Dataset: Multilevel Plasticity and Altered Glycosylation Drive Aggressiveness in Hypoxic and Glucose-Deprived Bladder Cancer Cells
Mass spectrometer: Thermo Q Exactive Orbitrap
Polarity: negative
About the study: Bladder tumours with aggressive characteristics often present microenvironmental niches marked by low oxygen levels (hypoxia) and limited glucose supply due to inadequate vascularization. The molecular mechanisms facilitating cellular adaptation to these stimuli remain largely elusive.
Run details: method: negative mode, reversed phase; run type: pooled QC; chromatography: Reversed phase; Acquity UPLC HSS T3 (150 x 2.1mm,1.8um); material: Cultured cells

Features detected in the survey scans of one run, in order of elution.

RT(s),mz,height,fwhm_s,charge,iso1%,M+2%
924,131.0231,3.9e4,12,-,-,-
925,574.4992,2.5e5,12,1,40,-
925,603.5248,1.1e5,11,-,-,-
925,156.9911,6.6e4,15,-,-,-
925,154.0140,6.4e4,117,-,-,-
925,159.1022,5.2e4,17,-,-,-
925,127.9957,5.1e4,15,-,-,-
925,131.0706,4.8e4,9,-,-,-
925,200.0327,4.5e4,11,-,-,-
927,767.5198,9.7e4,37,-,-,-
927,133.0148,9.3e4,11,-,-,-
927,248.0806,5.7e4,13,-,-,-
927,199.8050,5.3e4,9,-,-,-
927,674.4871,5.0e4,7,-,-,-
928,861.5534,2.6e5,59,-,-,-
928,722.5164,2.2e5,24,-,-,-
928,750.5318,1.8e5,40,1,42,-
928,584.5281,1.8e5,8,-,-,-
928,835.5379,1.6e5,59,-,-,-
928,867.5452,8.0e4,16,-,-,-
928,174.0016,6.4e4,76,-,-,-
928,111.0015,5.7e4,83,-,-,-
928,895.5793,4.8e4,7,-,-,-
928,169.0265,4.2e4,11,-,-,-
929,776.5501,2.4e5,59,-,-,-
931,134.0465,2.6e5,7,-,-,-
932,132.9804,3.3e5,5,-,-,-
932,221.8007,2.4e5,32,-,-,-
932,205.1598,2.0e5,10,-,-,-
932,152.0348,2.0e5,10,-,-,-
932,241.2179,1.7e5,15,-,-,-
932,225.7962,1.5e5,111,-,-,-
933,470.8410,3.1e5,6,-,-,-
933,539.8261,2.7e5,7,-,-,-
933,180.8400,2.6e5,12,-,-,-
933,101.0598,2.1e5,12,-,-,-
933,496.8561,2.0e5,5,-,-,-
933,274.9196,1.8e5,7,-,-,-
933,227.2020,1.6e5,18,-,-,-
933,166.0506,1.6e5,9,-,-,-
